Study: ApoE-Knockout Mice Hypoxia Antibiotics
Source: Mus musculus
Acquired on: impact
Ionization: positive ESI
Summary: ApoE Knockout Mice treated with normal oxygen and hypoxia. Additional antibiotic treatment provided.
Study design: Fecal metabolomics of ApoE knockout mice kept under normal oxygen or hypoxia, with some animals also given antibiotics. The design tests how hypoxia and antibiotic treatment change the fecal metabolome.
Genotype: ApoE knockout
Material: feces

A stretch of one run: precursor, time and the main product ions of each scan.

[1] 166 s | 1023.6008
33-100%: 615.3133 617.3270 | 8-33%: 616.3154 313.1517 325.1512 618.3297 314.1566 | 0-8%: 315.1642 326.1540 202.0828 498.2923 490.2351

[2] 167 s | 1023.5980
33-100%: 615.3134 616.3168 617.3267 313.1519 | 8-33%: 325.1540 618.3318 | 0-8%: 314.1578 202.0863 326.1577 619.3378 355.2589 315.1658 327.1650 180.1054

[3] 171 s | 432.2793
33-100%: 432.2793 161.1351 | 8-33%: 430.2622 227.1771 173.1309 109.0594 209.1536 217.1595 105.0723 201.1694 183.1386 131.0860 357.2795 395.2062

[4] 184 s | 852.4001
33-100%: 437.1925 | 8-33%: 438.1972 299.2588 | 0-8%: 439.1984 119.0860 439.3208

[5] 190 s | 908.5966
33-100%: 516.3054 457.2334 | 8-33%: 517.3084 104.1076 458.2363 | 0-8%: 494.3226 518.3128 357.2783

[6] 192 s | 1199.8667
33-100%: 415.2822 | 8-33%: 416.2845 433.2923 807.5724 808.5741 | 0-8%: 434.2953 417.2892

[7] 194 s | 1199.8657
33-100%: 415.2818 | 8-33%: 416.2859 433.2926 807.5716 | 0-8%: 434.2955 413.2661 808.5759 417.2865

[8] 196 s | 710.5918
33-100%: 318.3006 | 8-33%: 319.3039 300.2899 282.2787 | 0-8%: 301.2940 320.3066 283.2805

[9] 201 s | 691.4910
33-100%: 357.2789 358.2818 | 8-33%: 253.1957 299.2006 184.0737 339.2672 282.2776 215.1832 195.1392 | 0-8%: 211.1505 221.1563 163.1497 275.2011 247.1729

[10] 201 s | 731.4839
33-100%: 339.1927 321.1828 184.0740 | 8-33%: 322.1862 340.1948 415.2862 | 0-8%: 185.0744 323.1867 337.1676 102.0551 321.1258 433.2968 257.1924 341.2034

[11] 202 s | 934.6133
33-100%: 542.3203 483.2469 | 8-33%: 543.3239 104.1072 544.3365 184.0742 484.2484 | 0-8%: 545.3414 146.9839 337.2646 520.3343

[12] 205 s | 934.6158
33-100%: 542.3198 483.2492 543.3245 104.1075 | 8-33%: 184.0734 544.3337 496.3427 484.2525 | 0-8%: 518.3182 455.2736 616.1766 105.1064 485.2503 542.1556

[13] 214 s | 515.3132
33-100%: 459.2480 104.1071 | 8-33%: 313.2745 146.9828 460.2523 | 0-8%: 478.3292 86.0964 184.0755 415.2187

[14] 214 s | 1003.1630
33-100%: 496.3399 518.3214 184.0745 | 8-33%: 497.3434 104.1073 519.3251 459.2496 991.6667 992.6711 | 0-8%: 460.2510 478.3278 508.3397 498.3451 510.3560

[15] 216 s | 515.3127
33-100%: 459.2478 | 8-33%: 104.1070 146.9827 313.2742 460.2503 | 0-8%: 86.0956 314.2766

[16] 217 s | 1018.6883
33-100%: 184.0743 496.3394 522.3544 | 8-33%: 497.3417 104.1074 523.3590 518.3207 1018.6884 519.3241 | 0-8%: 459.2484 185.0773 478.3278 520.3330 498.3457

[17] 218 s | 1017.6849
33-100%: 184.0746 496.3392 522.3546 | 8-33%: 518.3208 497.3420 104.1074 1017.6836 523.3579 | 0-8%: 519.3242 459.2471 185.0769 478.3275 520.3349

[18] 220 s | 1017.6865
33-100%: 184.0745 496.3390 522.3550 | 8-33%: 518.3204 104.1072 497.3433 523.3566 1017.6821 459.2485 519.3242 185.0783 | 0-8%: 460.2498 498.3412 520.3293

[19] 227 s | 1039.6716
33-100%: 522.3544 544.3371 104.1080 184.0742 | 8-33%: 518.3228 485.2610 545.3396 459.2497 519.3250 523.3586 1039.6710 | 0-8%: 546.3515 496.3408 146.9858

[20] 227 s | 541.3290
33-100%: 485.2631 104.1074 | 8-33%: 146.9818 339.2889 486.2667 184.0742 | 0-8%: 441.2376 247.2434 164.9904 483.2534 151.1460 401.1765 86.0977 227.1010

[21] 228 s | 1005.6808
33-100%: 184.0741 510.3547 496.3382 104.1072 | 8-33%: 497.3413 511.3602 522.3539 1005.6886 518.3197 482.3586 544.3370 523.3608 485.2589 185.0760

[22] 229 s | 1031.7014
33-100%: 522.3558 184.0739 510.3549 523.3551 104.1073 | 8-33%: 518.3168 544.3344 1031.6974 485.2633 511.3555 459.2430 545.3378 532.3376 524.3597

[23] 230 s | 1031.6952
33-100%: 522.3546 510.3548 184.0738 104.1073 | 8-33%: 518.3218 523.3594 511.3580 1031.7010 544.3373 533.3438 512.3618 545.3408 496.3423 459.2448

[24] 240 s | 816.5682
33-100%: 518.3190 459.2484 104.1075 | 8-33%: 460.2505 184.0750 519.3262 146.9829 638.6013 | 0-8%: 553.5454 620.6080 185.0790 813.4553 124.9984 496.3451

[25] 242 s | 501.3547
33-100%: 501.3536 184.0733 | 8-33%: 185.0793 186.0781 319.2432 461.2672 | 0-8%: 107.0841 209.1193 124.9990 202.1235 499.3444 499.3755 260.1144 483.3427

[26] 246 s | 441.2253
33-100%: 441.2240 | 8-33%: 165.0929 149.0942 189.1671 156.0922 159.1164 106.0617 211.1864 221.0958 95.0656 85.0258 163.0763 177.1628 202.1039

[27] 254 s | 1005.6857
33-100%: 524.3696 | 8-33%: 525.3696 184.0737 104.1069 546.3502 526.3763 | 0-8%: 487.2809 547.3486 522.3497 506.3558 482.3157 185.0764 544.3361

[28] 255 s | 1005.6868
33-100%: 524.3706 184.0746 525.3743 | 8-33%: 104.1071 546.3494 526.3770 | 0-8%: 506.3607 487.2835 547.3536 185.0809 488.2752

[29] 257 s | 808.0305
33-100%: 184.0742 487.2769 546.3516 104.1078 547.3538 | 8-33%: 488.2831 146.9829 185.0745 552.5439 105.1107 385.3488 524.3760 341.2968 548.3610

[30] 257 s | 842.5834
33-100%: 546.3516 487.2787 | 8-33%: 547.3534 104.1070 488.2834 184.0718 | 0-8%: 146.9820 548.3613 524.3723 86.0986 488.2308 341.3043 423.3807 187.1112

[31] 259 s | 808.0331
33-100%: 184.0747 487.2784 546.3492 | 8-33%: 104.1083 146.9835 488.2835 164.9956 552.5256 185.0775 | 0-8%: 125.0007 547.3531 623.5024 293.2123 269.1967

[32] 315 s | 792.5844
33-100%: 184.0740 | 8-33%: 185.0773 425.3400 407.3294 | 0-8%: 408.3340 146.9823 186.0763 792.5833

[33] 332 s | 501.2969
33-100%: 501.2977 | 8-33%: 197.0824 | 0-8%: 499.3694 106.0628 310.3118 107.0763 130.0785 188.0809 195.0269 294.1853 240.1867 166.0665 189.1594 226.1819

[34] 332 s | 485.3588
33-100%: 485.3575 | 8-33%: 321.2796 197.0826 167.0992 | 0-8%: 165.0928 166.1007 322.2794 483.3524 169.1033 105.0725 482.3843 236.1302 136.1203 182.0544

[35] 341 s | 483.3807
33-100%: 483.3788 | 8-33%: 165.0919 321.2758 166.0945 | 0-8%: 95.0849 85.0349 264.1384 109.1032 147.1214 322.2854 151.0750 165.1165 179.1268 160.0881

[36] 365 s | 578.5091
33-100%: 578.5103 | 8-33%: 184.0752 576.4962 125.0006 133.0708 193.1239 166.9196 211.1127 207.1112 147.1238 263.1958 104.0950 256.2766 104.1104

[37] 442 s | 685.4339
33-100%: 685.4354 | 0-8%: 609.3989 184.0731 439.1898 552.3340 553.3240 184.2131 97.0879 447.7748 205.1525 442.4434 117.0927 400.2600 416.1190

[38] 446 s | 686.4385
33-100%: 686.4391 | 0-8%: 120.9674 184.0782 313.2634 314.2217 523.4666 163.1465 95.0753 95.0889 109.0950 618.6456 138.9791 87.0298 185.0737

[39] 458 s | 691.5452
33-100%: 184.0739 | 8-33%: 691.5392 274.1859 115.0357 551.4750 240.2269 | 0-8%: 185.0740 304.1375 244.1191 429.4174 477.3265 322.2390 216.1375 299.2673
